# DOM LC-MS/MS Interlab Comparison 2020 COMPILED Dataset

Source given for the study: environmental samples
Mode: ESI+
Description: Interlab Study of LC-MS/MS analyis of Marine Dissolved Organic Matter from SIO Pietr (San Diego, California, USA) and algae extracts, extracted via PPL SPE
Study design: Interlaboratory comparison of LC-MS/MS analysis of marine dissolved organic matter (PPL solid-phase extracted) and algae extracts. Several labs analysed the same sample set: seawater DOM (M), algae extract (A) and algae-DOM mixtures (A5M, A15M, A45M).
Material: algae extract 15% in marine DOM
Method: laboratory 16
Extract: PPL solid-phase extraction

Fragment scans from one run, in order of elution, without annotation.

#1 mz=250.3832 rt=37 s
strong (>30%): 113.963 131.974 222.892 224.878 231.897
medium (5-30%): 72.937 90.948 180.888 196.883 197.890 203.882 208.883 210.881 211.888 220.892 226.895 226.954 233.882 236.887 240.902 245.893 247.893

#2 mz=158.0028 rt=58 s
strong (>30%): 125.002
medium (5-30%): 78.997 97.007 106.992
weak (<5%): 148.018

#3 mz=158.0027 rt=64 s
strong (>30%): 106.992 125.002
medium (5-30%): 78.997 97.007
weak (<5%): 63.002 158.003

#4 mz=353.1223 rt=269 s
strong (>30%): 289.107 307.120 321.106 321.143 335.117 335.157 353.127
medium (5-30%): 114.091 159.080 173.095 175.074 201.090 215.106 229.085 243.099 247.093 261.113 271.096 275.093 293.108 303.095 303.133

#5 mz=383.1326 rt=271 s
strong (>30%): 173.095 215.106 259.096 273.112 301.106 305.104 319.118 333.104 337.130 347.112 351.112 365.125 365.176 383.136
medium (5-30%): 83.049 109.064 217.085 231.099 245.114 279.050 287.091 323.122

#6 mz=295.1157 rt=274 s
strong (>30%): 295.116
medium (5-30%): 88.075 120.080 121.064 124.075 133.100 147.080 161.095 175.074 180.102 189.089 203.105 207.099 217.083 231.098 235.107 249.112 250.107 263.104 263.138 277.113 277.152

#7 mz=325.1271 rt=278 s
strong (>30%): 99.044 124.075 159.080 173.096 177.090 187.075 191.070 191.106 201.090 205.084 215.105 219.099 233.113 243.100 247.097 261.111 265.115 275.100 279.124 289.107 293.111 307.124

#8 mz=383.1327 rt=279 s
strong (>30%): 231.100 259.095 273.112 277.108 301.106 305.103 319.117 333.100 337.131 347.112 351.115 365.125 365.167 383.134
medium (5-30%): 86.096 109.064 187.111 201.091 213.091 217.085 287.091 323.119

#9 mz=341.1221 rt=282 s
strong (>30%): 88.039 91.058 109.064 147.080 173.095 175.075 189.090 203.106 217.085 231.100 235.096 245.079 249.108 259.095 263.088 277.107 305.101 309.107 309.144 323.115 323.159 341.121

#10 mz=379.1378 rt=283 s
strong (>30%): 83.049 201.091 213.090 227.106 229.120 241.084 241.120 245.115 255.100 269.117 273.112 287.129 297.112 301.109 315.123 319.124 329.108 333.135 347.121 347.160 361.133 361.180

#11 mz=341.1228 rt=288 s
strong (>30%): 70.065 83.049 88.039 91.058 119.085 123.080 161.095 175.075 177.091 189.090 203.069 203.106 217.085 231.100 235.093 245.079 249.108 263.089 277.104 305.101 323.110 341.120

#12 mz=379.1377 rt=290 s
strong (>30%): 83.049 173.096 201.090 213.089 215.105 227.106 229.120 241.122 255.100 269.116 273.113 287.093 287.128 297.111 301.109 315.123 319.123 333.135 343.118 347.121 361.132 361.175

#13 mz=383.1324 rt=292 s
strong (>30%): 189.090 217.084 231.100 259.095 273.112 287.091 291.125 305.100 305.147 319.117 323.113 337.128 347.109 351.118 365.124 365.173 383.135
medium (5-30%): 109.064 203.105 277.107 301.106 333.096

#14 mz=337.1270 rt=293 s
strong (>30%): 150.077 159.080 161.096 173.095 185.095 187.111 189.090 203.105 213.090 217.083 217.119 227.106 231.099 245.118 259.097 273.112 277.111 291.124 305.111 305.148 319.121 319.161

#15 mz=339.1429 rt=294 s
strong (>30%): 163.075 173.095 187.111 189.090 191.069 201.090 205.084 215.106 219.099 233.078 233.114 247.092 261.073 261.108 275.129 279.133 293.101 303.122 307.127 321.096 321.137 322.127

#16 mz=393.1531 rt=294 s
strong (>30%): 215.105 227.106 241.084 241.122 243.099 259.094 269.116 273.112 287.096 301.108 315.086 315.124 329.102 329.139 333.139 343.123 347.109 347.150 357.133 361.136 375.108 375.148

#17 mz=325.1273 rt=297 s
strong (>30%): 109.065 119.085 147.080 163.075 173.096 177.090 189.091 191.069 191.106 201.090 203.106 205.084 215.106 219.099 233.114 247.093 261.112 265.111 275.096 279.123 293.110 307.123

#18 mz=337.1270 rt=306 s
strong (>30%): 157.100 159.080 161.095 173.095 175.074 185.095 187.111 189.090 203.105 213.090 217.084 227.105 231.099 245.114 259.097 273.112 277.111 291.124 305.110 305.148 319.121 319.158

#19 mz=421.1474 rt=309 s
strong (>30%): 403.136 421.151
medium (5-30%): 86.096 120.080 211.111 241.122 253.119 255.101 269.083 269.116 297.112 311.127 315.123 325.106 329.137 343.118 357.134 361.134 375.145 385.121 389.127 403.182

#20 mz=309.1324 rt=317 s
strong (>30%): 119.085 145.101 147.080 159.080 161.095 175.075 175.111 177.090 185.095 189.090 203.069 203.106 217.084 217.121 231.098 235.092 245.116 249.113 263.125 273.111 277.116 291.125

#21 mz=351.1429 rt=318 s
strong (>30%): 287.128 305.138 319.126 333.136 351.148
medium (5-30%): 157.100 171.116 173.096 189.090 199.111 203.105 213.090 217.084 217.121 227.105 231.100 241.121 245.114 259.130 273.112 291.126 315.122

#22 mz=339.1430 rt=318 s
strong (>30%): 59.049 159.080 173.095 177.090 187.075 187.111 189.090 201.090 205.084 215.106 229.121 233.078 233.115 243.101 247.097 261.112 275.127 279.122 293.140 303.121 307.126 321.135

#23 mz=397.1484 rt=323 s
strong (>30%): 245.116 255.100 259.095 273.111 301.106 315.122 319.118 333.133 351.146 365.128 379.139 397.146
medium (5-30%): 109.064 173.096 201.090 213.091 215.106 227.105 231.100 291.123 347.113 361.124

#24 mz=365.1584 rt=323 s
strong (>30%): 182.080 199.111 213.091 215.105 227.106 231.099 245.115 259.099 259.133 273.113 287.092 287.128 291.127 301.108 301.142 305.104 319.118 319.155 333.100 333.142 347.113 347.151

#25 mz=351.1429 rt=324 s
strong (>30%): 245.116 287.127 305.138 319.124 333.134 351.146
medium (5-30%): 116.016 173.095 185.095 199.111 201.090 213.090 215.106 217.085 217.121 227.106 231.099 245.078 259.130 273.112 291.127 315.122

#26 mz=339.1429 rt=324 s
strong (>30%): 59.049 111.080 121.064 173.095 177.090 187.075 189.090 201.090 205.084 215.105 219.099 233.079 233.115 243.100 247.093 261.112 275.127 293.138 303.121 307.125 321.134 339.146

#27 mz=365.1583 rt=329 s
strong (>30%): 173.095 185.095 213.090 227.105 231.100 241.084 241.121 245.115 259.093 259.131 273.112 287.092 287.128 301.107 301.142 319.117 319.154 329.137 333.101 333.142 347.111 347.150

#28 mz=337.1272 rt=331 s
strong (>30%): 231.100 245.090 291.122 305.110 319.118 337.132
medium (5-30%): 145.101 173.096 185.095 187.111 189.090 203.106 213.091 217.084 217.121 245.117 259.097 273.112 273.147 277.109 305.148 319.154

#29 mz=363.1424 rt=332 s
strong (>30%): 363.147
medium (5-30%): 157.101 171.116 173.096 197.095 201.090 211.111 215.106 229.084 229.120 239.105 243.100 243.136 257.117 271.097 271.132 285.112 299.127 303.124 317.137 331.124 345.135

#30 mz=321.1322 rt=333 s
strong (>30%): 215.105 275.127 289.153 303.124 321.136
medium (5-30%): 145.101 157.101 159.080 159.116 171.116 173.095 187.074 187.111 201.090 215.070 229.085 229.120 233.115 243.100 257.116 261.113 289.115
